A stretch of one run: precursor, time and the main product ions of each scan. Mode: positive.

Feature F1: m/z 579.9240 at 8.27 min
	productMz=543.3932 height=22
	productMz=445.3111 height=34
	productMz=429.2834 height=29
	productMz=387.2725 height=23
	productMz=371.2404 height=56
	productMz=369.2570 height=28
	productMz=313.1957 height=30
	productMz=312.1965 height=21
	productMz=311.2218 height=34
	productMz=283.2603 height=22
	productMz=255.2306 height=22
	productMz=233.1799 height=39
	productMz=231.1953 height=33
	productMz=203.1167 height=21
	productMz=175.1319 height=37
	productMz=173.1537 height=100
	productMz=117.0936 height=58
	productMz=115.1108 height=35

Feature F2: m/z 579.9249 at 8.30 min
	productMz=563.3778 height=23
	productMz=543.3828 height=15
	productMz=505.3358 height=14
	productMz=487.3227 height=19
	productMz=447.2926 height=15
	productMz=445.3156 height=18
	productMz=429.2850 height=38
	productMz=427.3045 height=29
	productMz=387.2725 height=23
	productMz=371.2384 height=17
	productMz=369.2576 height=23
	productMz=311.2169 height=18
	productMz=233.1740 height=36
	productMz=231.1964 height=32
	productMz=175.1329 height=24
	productMz=173.1549 height=100
	productMz=117.0927 height=56
	productMz=115.1136 height=21

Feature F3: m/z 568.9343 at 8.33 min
	productMz=543.3854 height=12
	productMz=487.3265 height=13
	productMz=485.3451 height=8
	productMz=429.2831 height=16
	productMz=427.3062 height=12
	productMz=387.2712 height=12
	productMz=371.2407 height=20
	productMz=369.2618 height=16
	productMz=311.2180 height=25
	productMz=256.1618 height=8
	productMz=233.1767 height=19
	productMz=231.1974 height=20
	productMz=175.1337 height=12
	productMz=174.1592 height=15
	productMz=173.1553 height=100
	productMz=117.0922 height=55
	productMz=115.1141 height=28
	productMz=115.0784 height=11

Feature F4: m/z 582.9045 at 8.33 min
	productMz=582.9048 height=100
	productMz=563.3774 height=1
	productMz=505.3325 height=1
	productMz=487.3238 height=1
	productMz=445.3133 height=1
	productMz=429.2845 height=2
	productMz=427.3015 height=2
	productMz=387.2715 height=1
	productMz=371.2398 height=1
	productMz=369.2609 height=2
	productMz=331.2094 height=1
	productMz=311.2204 height=1
	productMz=255.1575 height=1
	productMz=231.1951 height=1
	productMz=174.1586 height=1
	productMz=173.1549 height=3
	productMz=117.0929 height=1
	productMz=115.1127 height=2

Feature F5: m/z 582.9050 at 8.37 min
	productMz=582.9047 height=100
	productMz=505.3338 height=1
	productMz=487.3227 height=1
	productMz=447.2931 height=1
	productMz=445.3116 height=1
	productMz=429.2818 height=1
	productMz=427.3029 height=1
	productMz=371.2409 height=1
	productMz=369.2622 height=1
	productMz=311.2213 height=1
	productMz=231.1948 height=1
	productMz=173.1545 height=3
	productMz=117.0922 height=2
	productMz=115.1126 height=1

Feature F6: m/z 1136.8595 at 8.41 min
	productMz=1136.8610 height=38
	productMz=347.2837 height=5
	productMz=291.2132 height=5
	productMz=289.2373 height=4
	productMz=249.2043 height=4
	productMz=247.1844 height=5
	productMz=233.1741 height=11
	productMz=232.1978 height=5
	productMz=231.1954 height=28
	productMz=175.1340 height=12
	productMz=174.1574 height=9
	productMz=173.1539 height=100
	productMz=157.1205 height=7
	productMz=117.0929 height=16
	productMz=116.1138 height=4
	productMz=115.1126 height=27
	productMz=99.0809 height=4

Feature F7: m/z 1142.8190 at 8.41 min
	productMz=1142.8190 height=100
	productMz=1140.8018 height=8
	productMz=1139.8490 height=7
	productMz=1139.7957 height=6
	productMz=1138.8594 height=5
	productMz=882.7874 height=3
	productMz=685.4431 height=5
	productMz=485.4132 height=4
	productMz=483.3753 height=4
	productMz=481.3685 height=5
	productMz=267.1293 height=4
	productMz=235.0657 height=4
	productMz=233.1795 height=3
	productMz=176.1440 height=3
	productMz=174.1582 height=5
	productMz=173.1546 height=7
	productMz=115.1155 height=7
	productMz=115.0770 height=4

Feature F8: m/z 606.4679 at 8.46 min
	productMz=505.3297 height=6
	productMz=487.3244 height=8
	productMz=485.3450 height=6
	productMz=445.3148 height=6
	productMz=429.2812 height=13
	productMz=371.2388 height=10
	productMz=369.2603 height=5
	productMz=312.2250 height=5
	productMz=311.2184 height=5
	productMz=291.2177 height=10
	productMz=233.1748 height=21
	productMz=231.1951 height=20
	productMz=176.1344 height=5
	productMz=175.1338 height=20
	productMz=174.1563 height=13
	productMz=173.1545 height=100
	productMz=117.0924 height=34
	productMz=115.1131 height=20

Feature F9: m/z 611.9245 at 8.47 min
	productMz=611.9253 height=100
	productMz=601.4274 height=2
	productMz=563.3723 height=1
	productMz=487.3202 height=1
	productMz=445.3105 height=2
	productMz=429.2820 height=3
	productMz=427.3037 height=2
	productMz=387.2737 height=1
	productMz=371.2420 height=3
	productMz=369.2611 height=2
	productMz=313.1984 height=1
	productMz=311.2203 height=2
	productMz=289.2355 height=1
	productMz=231.1958 height=3
	productMz=174.1582 height=2
	productMz=173.1549 height=7
	productMz=117.0918 height=1
	productMz=115.1117 height=2

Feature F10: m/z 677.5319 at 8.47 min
	productMz=677.5320 height=100
	productMz=675.5172 height=6
	productMz=675.4726 height=7
	productMz=674.4948 height=5
	productMz=663.4503 height=5
	productMz=611.9258 height=3
	productMz=607.4057 height=7
	productMz=551.3300 height=12
	productMz=495.2646 height=12
	productMz=363.2169 height=4
	productMz=361.2290 height=3
	productMz=323.2545 height=4
	productMz=321.2398 height=8
	productMz=311.2948 height=3
	productMz=254.8792 height=3
	productMz=249.1442 height=4
	productMz=245.2336 height=3
	productMz=221.1981 height=3

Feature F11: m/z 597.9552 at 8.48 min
	productMz=487.3294 height=10
	productMz=485.3412 height=12
	productMz=445.3185 height=11
	productMz=429.2815 height=21
	productMz=427.3047 height=8
	productMz=387.2740 height=11
	productMz=372.2480 height=10
	productMz=371.2388 height=23
	productMz=369.2639 height=16
	productMz=313.1986 height=9
	productMz=311.2187 height=17
	productMz=233.1754 height=35
	productMz=231.1960 height=28
	productMz=175.1336 height=20
	productMz=174.1572 height=10
	productMz=173.1540 height=100
	productMz=117.0926 height=74
	productMz=115.1130 height=37

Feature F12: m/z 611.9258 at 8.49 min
	productMz=611.9251 height=100
	productMz=563.3764 height=1
	productMz=503.3556 height=1
	productMz=487.3217 height=1
	productMz=485.3437 height=1
	productMz=447.2945 height=1
	productMz=445.3122 height=1
	productMz=429.2837 height=2
	productMz=427.3020 height=1
	productMz=387.2688 height=1
	productMz=371.2401 height=1
	productMz=369.2604 height=2
	productMz=311.2204 height=1
	productMz=231.1959 height=2
	productMz=174.1577 height=1
	productMz=173.1545 height=5
	productMz=117.0929 height=1
	productMz=115.1129 height=2

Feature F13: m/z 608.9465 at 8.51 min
	productMz=543.3846 height=10
	productMz=503.3564 height=9
	productMz=487.3232 height=9
	productMz=485.3406 height=9
	productMz=447.2922 height=10
	productMz=445.3134 height=9
	productMz=429.2833 height=30
	productMz=387.2717 height=13
	productMz=371.2394 height=22
	productMz=369.2623 height=20
	productMz=311.2178 height=13
	productMz=233.1748 height=24
	productMz=231.1956 height=35
	productMz=175.1334 height=18
	productMz=174.1577 height=12
	productMz=173.1543 height=100
	productMz=117.0925 height=47
	productMz=115.1129 height=45

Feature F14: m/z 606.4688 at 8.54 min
	productMz=563.3781 height=8
	productMz=543.3849 height=8
	productMz=487.3248 height=9
	productMz=445.3117 height=9
	productMz=429.2808 height=17
	productMz=387.2704 height=10
	productMz=371.2414 height=17
	productMz=369.2608 height=14
	productMz=311.2179 height=13
	productMz=291.2174 height=9
	productMz=289.2375 height=9
	productMz=233.1752 height=27
	productMz=231.1963 height=21
	productMz=175.1343 height=22
	productMz=174.1583 height=12
	productMz=173.1549 height=100
	productMz=117.0919 height=51
	productMz=115.1129 height=49

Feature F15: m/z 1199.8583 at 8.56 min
	productMz=1199.8583 height=100
	productMz=1197.9019 height=2
	productMz=1197.8346 height=3
	productMz=1196.9070 height=5
	productMz=1195.9044 height=5
	productMz=1195.5212 height=1
	productMz=1194.8953 height=1
	productMz=349.2626 height=2
	productMz=293.2107 height=1
	productMz=233.1799 height=3
	productMz=231.1962 height=4
	productMz=176.1351 height=1
	productMz=175.1318 height=2
	productMz=174.1579 height=4
	productMz=173.1541 height=12
	productMz=117.0922 height=6
	productMz=116.1153 height=1
	productMz=115.1118 height=5

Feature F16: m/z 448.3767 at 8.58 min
	productMz=448.3757 height=100
	productMz=446.3361 height=9
	productMz=446.2722 height=8
	productMz=446.2519 height=6
	productMz=282.2800 height=5
	productMz=255.2319 height=7
	productMz=227.2195 height=10
	productMz=226.2181 height=21
	productMz=221.0856 height=7
	productMz=193.0944 height=7
	productMz=184.8900 height=12
	productMz=181.0556 height=10
	productMz=175.0279 height=9
	productMz=163.0041 height=7
	productMz=142.1064 height=8
	productMz=138.9948 height=7
	productMz=123.0772 height=8

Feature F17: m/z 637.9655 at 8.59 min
	productMz=485.3471 height=27
	productMz=447.2914 height=21
	productMz=445.3148 height=39
	productMz=429.2835 height=24
	productMz=387.2721 height=21
	productMz=371.2363 height=40
	productMz=369.2563 height=25
	productMz=311.2204 height=30
	productMz=255.1602 height=27
	productMz=233.1778 height=41
	productMz=232.2019 height=23
	productMz=231.1952 height=53
	productMz=176.1372 height=21
	productMz=175.1355 height=36
	productMz=173.1552 height=100
	productMz=117.0927 height=63
	productMz=115.1130 height=71
	productMz=95.0841 height=21

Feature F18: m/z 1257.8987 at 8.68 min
	productMz=1257.8983 height=100
	productMz=1255.9467 height=2
	productMz=1254.9465 height=6
	productMz=1253.9453 height=6
	productMz=1252.9442 height=3
	productMz=289.2344 height=1
	productMz=233.1750 height=2
	productMz=233.1544 height=1
	productMz=232.1975 height=1
	productMz=231.1951 height=4
	productMz=175.1355 height=2
	productMz=174.1579 height=3
	productMz=173.1540 height=11
	productMz=159.1367 height=1
	productMz=118.0953 height=1
	productMz=117.0896 height=1
	productMz=116.1158 height=1
	productMz=115.1123 height=6

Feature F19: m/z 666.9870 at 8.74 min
	productMz=447.2923 height=13
	productMz=445.3143 height=10
	productMz=430.2809 height=14
	productMz=429.2852 height=26
	productMz=428.3094 height=10
	productMz=427.2966 height=12
	productMz=371.2408 height=15
	productMz=369.2636 height=13
	productMz=311.2179 height=15
	productMz=289.2357 height=14
	productMz=255.1596 height=11
	productMz=233.1749 height=40
	productMz=231.1965 height=26
	productMz=175.1337 height=39
	productMz=174.1589 height=11
	productMz=173.1544 height=100
	productMz=117.0927 height=40
	productMz=115.1132 height=25

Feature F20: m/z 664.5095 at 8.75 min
	productMz=621.4195 height=11
	productMz=601.4399 height=14
	productMz=505.3291 height=12
	productMz=429.2818 height=21
	productMz=387.2716 height=11
	productMz=371.2444 height=13
	productMz=369.2634 height=17
	productMz=311.2190 height=14
	productMz=289.2375 height=20
	productMz=233.1749 height=34
	productMz=231.1960 height=40
	productMz=185.1360 height=11
	productMz=175.1339 height=22
	productMz=174.1593 height=14
	productMz=173.1546 height=100
	productMz=117.0912 height=49
	productMz=115.1132 height=31
	productMz=115.0755 height=29

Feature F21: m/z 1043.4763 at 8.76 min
	productMz=299.0618 height=29
	productMz=251.1310 height=56
	productMz=239.0964 height=25
	productMz=233.1197 height=23
	productMz=225.0419 height=19
	productMz=221.1382 height=20
	productMz=207.1064 height=88
	productMz=189.0951 height=39
	productMz=177.1135 height=54
	productMz=165.0583 height=20
	productMz=163.0792 height=87
	productMz=159.1009 height=37
	productMz=147.0484 height=82
	productMz=145.0675 height=22
	productMz=133.0871 height=100
	productMz=119.0532 height=69
	productMz=115.0752 height=27
	productMz=89.0607 height=40

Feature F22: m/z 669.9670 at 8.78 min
	productMz=669.9677 height=100
	productMz=487.3255 height=1
	productMz=485.3453 height=1
	productMz=445.3113 height=1
	productMz=430.2855 height=1
	productMz=429.2829 height=3
	productMz=387.2711 height=1
	productMz=371.2402 height=2
	productMz=369.2623 height=2
	productMz=313.1994 height=1
	productMz=231.1960 height=2
	productMz=214.1551 height=1
	productMz=185.1343 height=1
	productMz=174.1567 height=1
	productMz=173.1546 height=7
	productMz=117.0925 height=1
	productMz=115.1129 height=3

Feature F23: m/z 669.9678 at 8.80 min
	productMz=669.9683 height=100
	productMz=487.3261 height=1
	productMz=485.3435 height=1
	productMz=445.3116 height=1
	productMz=429.2825 height=1
	productMz=427.3028 height=1
	productMz=387.2733 height=1
	productMz=371.2410 height=2
	productMz=369.2603 height=1
	productMz=311.2198 height=1
	productMz=231.1964 height=2
	productMz=214.1551 height=1
	productMz=185.1349 height=1
	productMz=174.1573 height=1
	productMz=173.1544 height=5
	productMz=117.0923 height=1
	productMz=115.1131 height=2

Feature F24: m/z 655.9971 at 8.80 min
	productMz=545.3659 height=10
	productMz=543.3829 height=11
	productMz=487.3218 height=9
	productMz=485.3435 height=16
	productMz=429.2857 height=15
	productMz=427.3037 height=14
	productMz=387.2723 height=14
	productMz=371.2396 height=13
	productMz=369.2599 height=12
	productMz=313.1976 height=10
	productMz=311.2197 height=17
	productMz=255.1568 height=11
	productMz=233.1752 height=39
	productMz=231.1961 height=27
	productMz=175.1333 height=17
	productMz=173.1541 height=100
	productMz=117.0922 height=36
	productMz=115.1132 height=48

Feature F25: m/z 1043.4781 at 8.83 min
	productMz=295.1563 height=25
	productMz=251.1319 height=46
	productMz=239.0951 height=18
	productMz=233.1208 height=18
	productMz=225.0449 height=14
	productMz=208.1090 height=14
	productMz=207.1053 height=82
	productMz=189.0947 height=23
	productMz=177.1121 height=37
	productMz=167.0577 height=15
	productMz=163.0794 height=49
	productMz=159.1032 height=26
	productMz=147.0486 height=61
	productMz=145.0690 height=15
	productMz=133.0867 height=100
	productMz=119.0541 height=46
	productMz=115.0766 height=17
	productMz=89.0614 height=21

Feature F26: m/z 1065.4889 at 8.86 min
	productMz=355.0693 height=14
	productMz=295.1566 height=24
	productMz=251.1311 height=55
	productMz=239.0958 height=28
	productMz=233.1199 height=20
	productMz=225.0431 height=16
	productMz=207.1054 height=91
	productMz=203.1285 height=17
	productMz=189.0964 height=34
	productMz=177.1137 height=48
	productMz=163.0792 height=65
	productMz=159.1037 height=28
	productMz=147.0481 height=65
	productMz=145.0686 height=13
	productMz=133.0871 height=100
	productMz=119.0531 height=56
	productMz=115.0772 height=16
	productMz=89.0608 height=47

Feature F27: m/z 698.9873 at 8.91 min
	productMz=698.9875 height=100
	productMz=675.4583 height=1
	productMz=621.4151 height=2
	productMz=601.4333 height=2
	productMz=543.3864 height=2
	productMz=487.3242 height=2
	productMz=485.3441 height=1
	productMz=445.3136 height=2
	productMz=429.2835 height=3
	productMz=427.3012 height=2
	productMz=387.2685 height=2
	productMz=371.2404 height=3
	productMz=369.2596 height=3
	productMz=311.2205 height=3
	productMz=231.1959 height=4
	productMz=173.1542 height=9
	productMz=117.0910 height=2
	productMz=115.1118 height=5

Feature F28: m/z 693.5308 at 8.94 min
	productMz=485.3424 height=5
	productMz=445.3129 height=6
	productMz=429.2830 height=11
	productMz=427.3020 height=6
	productMz=387.2708 height=6
	productMz=371.2404 height=12
	productMz=369.2621 height=9
	productMz=311.2199 height=6
	productMz=291.2164 height=5
	productMz=289.2373 height=9
	productMz=233.1746 height=23
	productMz=231.1962 height=28
	productMz=175.1327 height=19
	productMz=174.1577 height=9
	productMz=173.1544 height=100
	productMz=117.0923 height=38
	productMz=115.1129 height=31
	productMz=115.0769 height=6

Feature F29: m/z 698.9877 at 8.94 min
	productMz=698.9882 height=100
	productMz=679.4601 height=1
	productMz=503.3540 height=1
	productMz=487.3244 height=1
	productMz=445.3126 height=1
	productMz=429.2825 height=2
	productMz=427.3015 height=1
	productMz=387.2712 height=1
	productMz=371.2400 height=2
	productMz=369.2620 height=1
	productMz=311.2198 height=1
	productMz=231.1954 height=3
	productMz=214.1549 height=1
	productMz=185.1351 height=1
	productMz=174.1581 height=1
	productMz=173.1540 height=7
	productMz=117.0919 height=1
	productMz=115.1132 height=4

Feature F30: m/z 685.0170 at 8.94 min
	productMz=545.3594 height=8
	productMz=429.2822 height=16
	productMz=427.3047 height=9
	productMz=387.2724 height=11
	productMz=371.2406 height=15
	productMz=369.2610 height=19
	productMz=311.2197 height=14
	productMz=291.2146 height=13
	productMz=289.2362 height=11
	productMz=255.1574 height=9
	productMz=233.1756 height=42
	productMz=231.1955 height=33
	productMz=175.1338 height=23
	productMz=174.1579 height=13
	productMz=173.1550 height=100
	productMz=117.0922 height=38
	productMz=115.1133 height=37
	productMz=115.0765 height=11

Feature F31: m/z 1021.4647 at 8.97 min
	productMz=355.0692 height=17
	productMz=299.0608 height=25
	productMz=295.1592 height=17
	productMz=251.1319 height=64
	productMz=239.0954 height=16
	productMz=233.1209 height=21
	productMz=208.1085 height=17
	productMz=207.1052 height=100
	productMz=189.0946 height=26
	productMz=177.1130 height=35
	productMz=167.0565 height=20
	productMz=165.0582 height=15
	productMz=163.0795 height=91
	productMz=159.1019 height=16
	productMz=147.0479 height=64
	productMz=133.0874 height=82
	productMz=119.0535 height=62
	productMz=89.0609 height=31

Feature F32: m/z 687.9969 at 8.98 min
	productMz=601.4270 height=9
	productMz=543.3855 height=9
	productMz=487.3252 height=8
	productMz=485.3444 height=10
	productMz=445.3134 height=10
	productMz=429.2811 height=24
	productMz=427.3014 height=9
	productMz=387.2716 height=13
	productMz=371.2408 height=16
	productMz=369.2606 height=14
	productMz=311.2183 height=17
	productMz=233.1748 height=20
	productMz=231.1952 height=22
	productMz=175.1337 height=16
	productMz=174.1581 height=13
	productMz=173.1547 height=100
	productMz=117.0922 height=33
	productMz=115.1132 height=34

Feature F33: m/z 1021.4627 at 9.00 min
	productMz=299.0636 height=17
	productMz=251.1324 height=64
	productMz=239.0965 height=25
	productMz=233.1211 height=16
	productMz=208.1073 height=21
	productMz=207.1059 height=96
	productMz=191.0746 height=16
	productMz=189.0951 height=29
	productMz=177.1136 height=41
	productMz=165.0581 height=19
	productMz=163.0790 height=82
	productMz=159.1034 height=26
	productMz=147.0477 height=75
	productMz=145.0695 height=16
	productMz=133.0871 height=100
	productMz=119.0534 height=69
	productMz=115.0767 height=20
	productMz=89.0613 height=68

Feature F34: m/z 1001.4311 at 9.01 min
	productMz=299.0625 height=20
	productMz=251.1298 height=47
	productMz=240.0980 height=21
	productMz=239.0949 height=25
	productMz=233.1206 height=25
	productMz=208.1099 height=16
	productMz=207.1051 height=90
	productMz=191.0751 height=16
	productMz=177.1135 height=39
	productMz=167.0569 height=28
	productMz=165.0575 height=28
	productMz=163.0797 height=44
	productMz=159.1054 height=15
	productMz=147.0474 height=56
	productMz=145.0690 height=20
	productMz=133.0869 height=100
	productMz=119.0544 height=60
	productMz=89.0610 height=32

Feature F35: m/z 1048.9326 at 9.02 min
	productMz=1048.9312 height=100
	productMz=1047.4325 height=46
	productMz=1046.9541 height=9
	productMz=1046.4491 height=12
	productMz=1045.9584 height=11
	productMz=251.1317 height=24
	productMz=233.1194 height=9
	productMz=207.1042 height=37
	productMz=189.0971 height=16
	productMz=177.1127 height=27
	productMz=167.0549 height=11
	productMz=165.0596 height=10
	productMz=163.0789 height=39
	productMz=159.1015 height=8
	productMz=147.0477 height=30
	productMz=133.0872 height=68
	productMz=119.0537 height=36
	productMz=89.0611 height=21

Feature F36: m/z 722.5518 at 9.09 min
	productMz=487.3242 height=7
	productMz=445.3118 height=5
	productMz=429.2815 height=13
	productMz=427.3055 height=7
	productMz=387.2714 height=6
	productMz=371.2413 height=11
	productMz=369.2594 height=6
	productMz=311.2191 height=7
	productMz=291.2170 height=7
	productMz=289.2376 height=10
	productMz=233.1753 height=26
	productMz=232.1996 height=5
	productMz=231.1955 height=33
	productMz=175.1339 height=16
	productMz=174.1572 height=8
	productMz=173.1548 height=100
	productMz=117.0922 height=28
	productMz=115.1131 height=41

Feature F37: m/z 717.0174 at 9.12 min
	productMz=601.4260 height=8
	productMz=543.3837 height=8
	productMz=487.3241 height=12
	productMz=445.3125 height=9
	productMz=429.2826 height=18
	productMz=427.3046 height=8
	productMz=387.2690 height=12
	productMz=371.2401 height=17
	productMz=369.2600 height=16
	productMz=313.1989 height=13
	productMz=311.2200 height=11
	productMz=233.1765 height=23
	productMz=231.1954 height=19
	productMz=175.1337 height=14
	productMz=174.1575 height=16
	productMz=173.1537 height=100
	productMz=117.0926 height=42
	productMz=115.1130 height=38

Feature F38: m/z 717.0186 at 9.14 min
	productMz=543.3868 height=9
	productMz=487.3250 height=11
	productMz=485.3466 height=8
	productMz=445.3146 height=10
	productMz=429.2822 height=14
	productMz=427.3082 height=8
	productMz=387.2737 height=10
	productMz=371.2406 height=19
	productMz=369.2608 height=16
	productMz=311.2190 height=12
	productMz=289.2382 height=9
	productMz=233.1750 height=22
	productMz=231.1959 height=27
	productMz=175.1334 height=10
	productMz=174.1581 height=14
	productMz=173.1549 height=100
	productMz=117.0925 height=34
	productMz=115.1129 height=47

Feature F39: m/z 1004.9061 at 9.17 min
	productMz=1004.9078 height=100
	productMz=1002.4213 height=13
	productMz=1001.9208 height=11
	productMz=299.0616 height=10
	productMz=251.1302 height=33
	productMz=239.0950 height=19
	productMz=225.0425 height=17
	productMz=207.1053 height=37
	productMz=189.0955 height=23
	productMz=177.1123 height=20
	productMz=167.0576 height=16
	productMz=163.0791 height=34
	productMz=159.1028 height=17
	productMz=147.0480 height=28
	productMz=145.0676 height=14
	productMz=133.0870 height=56
	productMz=119.0536 height=32
	productMz=89.0611 height=18

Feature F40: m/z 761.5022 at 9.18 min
	productMz=759.5672 height=6
	productMz=759.0357 height=8
	productMz=758.5437 height=9
	productMz=758.0069 height=9
	productMz=729.0154 height=13
	productMz=728.5081 height=49
	productMz=728.0111 height=88
	productMz=727.6578 height=8
	productMz=727.5082 height=100
	productMz=727.0074 height=7
	productMz=628.7457 height=6
	productMz=401.2177 height=9
	productMz=329.1846 height=7
	productMz=283.2577 height=8
	productMz=233.1736 height=6
	productMz=173.1560 height=6
	productMz=165.0930 height=6
	productMz=100.1128 height=12

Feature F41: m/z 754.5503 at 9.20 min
	productMz=751.5769 height=18
	productMz=727.5110 height=30
	productMz=429.2781 height=23
	productMz=371.2424 height=23
	productMz=369.2570 height=27
	productMz=347.2812 height=17
	productMz=311.2184 height=20
	productMz=307.2435 height=23
	productMz=295.8937 height=19
	productMz=289.2357 height=40
	productMz=233.1742 height=44
	productMz=231.1973 height=34
	productMz=175.1357 height=17
	productMz=173.1551 height=100
	productMz=117.0913 height=49
	productMz=115.1126 height=53
	productMz=115.0741 height=19
	productMz=99.0835 height=18

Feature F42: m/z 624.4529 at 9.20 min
	productMz=622.0281 height=100
	productMz=613.3436 height=11
	productMz=558.0064 height=9
	productMz=541.0012 height=9
	productMz=540.0116 height=18
	productMz=477.9885 height=7
	productMz=475.9888 height=7
	productMz=447.3016 height=8
	productMz=441.3152 height=9
	productMz=415.9711 height=7
	productMz=354.9281 height=8
	productMz=331.9590 height=7
	productMz=221.1396 height=11
	productMz=177.1135 height=14
	productMz=166.0906 height=7
	productMz=133.0857 height=15
	productMz=117.0919 height=11
	productMz=89.0625 height=8

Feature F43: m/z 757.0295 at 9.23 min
	productMz=757.0292 height=100
	productMz=755.5214 height=2
	productMz=543.3854 height=2
	productMz=445.3106 height=2
	productMz=429.2825 height=4
	productMz=427.3010 height=2
	productMz=387.2704 height=2
	productMz=371.2394 height=3
	productMz=369.2615 height=3
	productMz=313.1985 height=2
	productMz=311.2226 height=2
	productMz=243.1763 height=2
	productMz=231.1969 height=7
	productMz=214.1565 height=2
	productMz=185.1343 height=2
	productMz=173.1548 height=15
	productMz=117.0936 height=2
	productMz=115.1136 height=4

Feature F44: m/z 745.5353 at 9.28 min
	productMz=659.4655 height=9
	productMz=487.3208 height=15
	productMz=445.3143 height=8
	productMz=429.2826 height=18
	productMz=387.2708 height=9
	productMz=371.2402 height=23
	productMz=369.2586 height=13
	productMz=311.2185 height=13
	productMz=309.2758 height=9
	productMz=255.1571 height=10
	productMz=233.1741 height=27
	productMz=231.1959 height=35
	productMz=175.1334 height=23
	productMz=174.1570 height=16
	productMz=173.1540 height=100
	productMz=117.0916 height=41
	productMz=115.1129 height=47
	productMz=99.0804 height=8

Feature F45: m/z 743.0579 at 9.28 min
	productMz=487.3225 height=10
	productMz=445.3101 height=7
	productMz=429.2812 height=9
	productMz=427.3023 height=6
	productMz=401.2284 height=7
	productMz=387.2754 height=8
	productMz=371.2401 height=11
	productMz=311.2178 height=7
	productMz=291.2139 height=7
	productMz=289.2380 height=7
	productMz=233.1742 height=20
	productMz=232.1972 height=6
	productMz=231.1951 height=24
	productMz=175.1337 height=18
	productMz=173.1537 height=100
	productMz=117.0912 height=38
	productMz=115.1122 height=27
	productMz=115.0767 height=8

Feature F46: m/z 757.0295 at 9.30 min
	productMz=757.0303 height=100
	productMz=601.4260 height=1
	productMz=487.3245 height=1
	productMz=485.3447 height=1
	productMz=429.2821 height=2
	productMz=427.3029 height=1
	productMz=387.2708 height=1
	productMz=371.2396 height=1
	productMz=369.2606 height=1
	productMz=311.2193 height=1
	productMz=289.2374 height=1
	productMz=231.1957 height=3
	productMz=214.1556 height=2
	productMz=185.1338 height=2
	productMz=174.1580 height=1
	productMz=173.1546 height=7
	productMz=117.0924 height=1
	productMz=115.1131 height=3

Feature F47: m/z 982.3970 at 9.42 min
	productMz=982.3924 height=100
	productMz=979.9116 height=8
	productMz=295.1578 height=9
	productMz=251.1322 height=19
	productMz=239.0957 height=13
	productMz=225.0430 height=9
	productMz=221.1389 height=7
	productMz=207.1049 height=45
	productMz=189.0945 height=14
	productMz=177.1135 height=22
	productMz=167.0563 height=10
	productMz=163.0791 height=25
	productMz=159.1035 height=6
	productMz=147.0479 height=33
	productMz=145.0692 height=10
	productMz=133.0867 height=41
	productMz=119.0529 height=30
	productMz=89.0614 height=23

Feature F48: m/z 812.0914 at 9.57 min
	productMz=445.3170 height=10
	productMz=371.2391 height=15
	productMz=369.2655 height=12
	productMz=347.2778 height=9
	productMz=311.2157 height=8
	productMz=291.2186 height=10
	productMz=289.2372 height=15
	productMz=233.1760 height=27
	productMz=232.2001 height=9
	productMz=231.1955 height=46
	productMz=175.1340 height=23
	productMz=174.1563 height=9
	productMz=173.1548 height=100
	productMz=159.1395 height=9
	productMz=157.1252 height=8
	productMz=117.0922 height=27
	productMz=115.1125 height=46
	productMz=115.0783 height=12

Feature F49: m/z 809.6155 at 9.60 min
	productMz=487.3244 height=6
	productMz=445.3128 height=6
	productMz=429.2820 height=8
	productMz=387.2722 height=6
	productMz=371.2397 height=10
	productMz=369.2633 height=8
	productMz=311.2199 height=7
	productMz=291.2171 height=9
	productMz=289.2366 height=10
	productMz=255.1589 height=6
	productMz=249.2061 height=5
	productMz=233.1749 height=24
	productMz=231.1961 height=35
	productMz=175.1331 height=13
	productMz=174.1576 height=10
	productMz=173.1549 height=100
	productMz=117.0923 height=27
	productMz=115.1126 height=29

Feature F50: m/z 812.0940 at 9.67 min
	productMz=487.3236 height=6
	productMz=429.2829 height=13
	productMz=427.3028 height=8
	productMz=371.2405 height=12
	productMz=369.2613 height=10
	productMz=347.2794 height=7
	productMz=311.2203 height=8
	productMz=289.2362 height=11
	productMz=243.1766 height=10
	productMz=233.1757 height=18
	productMz=231.1962 height=33
	productMz=214.1557 height=21
	productMz=185.1346 height=16
	productMz=175.1334 height=10
	productMz=174.1566 height=11
	productMz=173.1547 height=100
	productMz=117.0924 height=27
	productMz=115.1131 height=42

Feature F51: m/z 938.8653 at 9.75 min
	productMz=938.8657 height=100
	productMz=937.3637 height=81
	productMz=299.0608 height=5
	productMz=251.1309 height=10
	productMz=239.0942 height=16
	productMz=233.1201 height=6
	productMz=221.0834 height=5
	productMz=207.1047 height=26
	productMz=189.0933 height=8
	productMz=177.1140 height=9
	productMz=167.0574 height=10
	productMz=163.0780 height=18
	productMz=147.0483 height=29
	productMz=133.0866 height=20
	productMz=120.0542 height=5
	productMz=119.0528 height=28
	productMz=115.0766 height=7
	productMz=89.0614 height=13

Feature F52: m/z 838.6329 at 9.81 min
	productMz=561.3965 height=6
	productMz=487.3218 height=6
	productMz=485.3432 height=5
	productMz=429.2824 height=8
	productMz=387.2725 height=6
	productMz=371.2396 height=8
	productMz=369.2594 height=7
	productMz=347.2781 height=8
	productMz=291.2159 height=8
	productMz=289.2368 height=6
	productMz=243.1742 height=6
	productMz=233.1743 height=23
	productMz=231.1951 height=35
	productMz=175.1333 height=13
	productMz=174.1560 height=7
	productMz=173.1537 height=100
	productMz=117.0921 height=21
	productMz=115.1128 height=31

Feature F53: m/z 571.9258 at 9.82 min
	productMz=570.3904 height=71
	productMz=570.0558 height=100
	productMz=569.3096 height=9
	productMz=526.2877 height=5
	productMz=505.3358 height=6
	productMz=496.3348 height=6
	productMz=481.2665 height=8
	productMz=465.2608 height=6
	productMz=403.2375 height=6
	productMz=369.2556 height=5
	productMz=365.1904 height=6
	productMz=255.1545 height=6
	productMz=177.1131 height=6
	productMz=151.0770 height=7
	productMz=133.0844 height=14
	productMz=112.0843 height=5
	productMz=89.0617 height=6
	productMz=87.0454 height=7

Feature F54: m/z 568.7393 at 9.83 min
	productMz=554.3735 height=34
	productMz=544.3792 height=34
	productMz=525.3481 height=35
	productMz=503.3576 height=38
	productMz=445.3084 height=35
	productMz=429.2839 height=55
	productMz=409.2714 height=47
	productMz=379.2545 height=43
	productMz=369.2649 height=84
	productMz=255.1576 height=47
	productMz=214.1586 height=73
	productMz=174.1565 height=36
	productMz=173.1542 height=100
	productMz=117.0902 height=56
	productMz=115.1140 height=49

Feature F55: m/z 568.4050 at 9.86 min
	productMz=564.3884 height=37
	productMz=563.3771 height=39
	productMz=505.3368 height=36
	productMz=503.3445 height=33
	productMz=487.3313 height=35
	productMz=486.3301 height=38
	productMz=485.3467 height=59
	productMz=445.3189 height=44
	productMz=429.2840 height=39
	productMz=372.2437 height=43
	productMz=369.2636 height=100
	productMz=173.1562 height=86
	productMz=117.0928 height=44
	productMz=115.1125 height=31

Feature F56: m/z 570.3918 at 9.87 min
	productMz=570.3932 height=100
	productMz=563.3699 height=7
	productMz=485.3415 height=4
	productMz=437.7990 height=4
	productMz=429.2845 height=6
	productMz=427.3008 height=5
	productMz=371.2403 height=4
	productMz=369.2611 height=6
	productMz=311.2202 height=4
	productMz=195.9700 height=4
	productMz=173.1550 height=5

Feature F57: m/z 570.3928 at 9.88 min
	productMz=570.3915 height=100
	productMz=563.3757 height=9
	productMz=545.3909 height=5
	productMz=543.3807 height=5
	productMz=503.3632 height=5
	productMz=503.3283 height=5
	productMz=447.2931 height=6
	productMz=437.7946 height=5
	productMz=429.2860 height=6
	productMz=331.2098 height=5
	productMz=311.2122 height=5
	productMz=231.1950 height=5
	productMz=173.1566 height=18
	productMz=117.0932 height=11

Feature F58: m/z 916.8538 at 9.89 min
	productMz=916.8536 height=100
	productMz=355.0742 height=4
	productMz=251.1315 height=8
	productMz=239.0970 height=10
	productMz=233.1212 height=5
	productMz=221.0835 height=4
	productMz=208.1092 height=5
	productMz=207.1053 height=12
	productMz=189.0953 height=5
	productMz=177.1122 height=11
	productMz=168.0548 height=4
	productMz=167.0555 height=6
	productMz=163.0794 height=13
	productMz=147.0490 height=18
	productMz=145.0698 height=5
	productMz=133.0872 height=17
	productMz=119.0543 height=15
	productMz=89.0616 height=7

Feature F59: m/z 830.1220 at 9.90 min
	productMz=429.2792 height=30
	productMz=369.2631 height=13
	productMz=311.2176 height=10
	productMz=289.2411 height=10
	productMz=283.1802 height=16
	productMz=239.0942 height=11
	productMz=231.1973 height=17
	productMz=221.1397 height=9
	productMz=181.0846 height=10
	productMz=177.1135 height=29
	productMz=175.1350 height=23
	productMz=173.1548 height=100
	productMz=167.0591 height=20
	productMz=147.0563 height=10
	productMz=133.0861 height=22
	productMz=117.0931 height=27
	productMz=115.1128 height=29
	productMz=89.0627 height=16

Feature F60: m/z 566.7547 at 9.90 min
	productMz=563.3775 height=73
	productMz=543.3912 height=56
	productMz=505.3305 height=70
	productMz=503.3695 height=47
	productMz=501.3377 height=36
	productMz=487.3292 height=36
	productMz=438.2800 height=37
	productMz=437.2991 height=35
	productMz=429.2827 height=54
	productMz=387.2709 height=40
	productMz=371.2402 height=87
	productMz=369.2615 height=56
	productMz=311.2198 height=54
	productMz=233.1747 height=36
	productMz=231.1968 height=41
	productMz=173.1557 height=100
	productMz=117.0929 height=65
	productMz=115.1123 height=36

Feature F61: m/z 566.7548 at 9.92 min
	productMz=563.3714 height=60
	productMz=545.3672 height=60
	productMz=505.3372 height=45
	productMz=503.3578 height=50
	productMz=495.3450 height=50
	productMz=448.2964 height=44
	productMz=447.2901 height=59
	productMz=445.3086 height=47
	productMz=429.2902 height=54
	productMz=408.2764 height=61
	productMz=388.2755 height=64
	productMz=379.2570 height=46
	productMz=310.3053 height=54
	productMz=282.2790 height=56
	productMz=173.1530 height=47
	productMz=115.1121 height=100

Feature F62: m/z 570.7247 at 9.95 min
	productMz=570.7247 height=100
	productMz=569.0109 height=7
	productMz=429.2820 height=6
	productMz=409.2309 height=7
	productMz=399.7747 height=7
	productMz=387.2752 height=12
	productMz=379.2502 height=7
	productMz=370.2693 height=10
	productMz=313.1989 height=9
	productMz=255.1141 height=6
	productMz=231.1950 height=12
	productMz=173.1540 height=12
	productMz=117.0936 height=14
	productMz=115.1093 height=6

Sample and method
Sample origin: Homo sapiens
MS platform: maXis
Study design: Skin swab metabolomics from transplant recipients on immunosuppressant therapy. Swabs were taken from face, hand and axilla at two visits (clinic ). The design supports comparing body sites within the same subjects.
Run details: material: axilla skin swab; clinical group: transplant recipients, chronic illness; treatment: immunosuppressant therapy after organ transplant; side: Right; method: reverse phase C18, ESI positive, maXis Impact HD; extract: methanol 100%; time: clinic visit
Data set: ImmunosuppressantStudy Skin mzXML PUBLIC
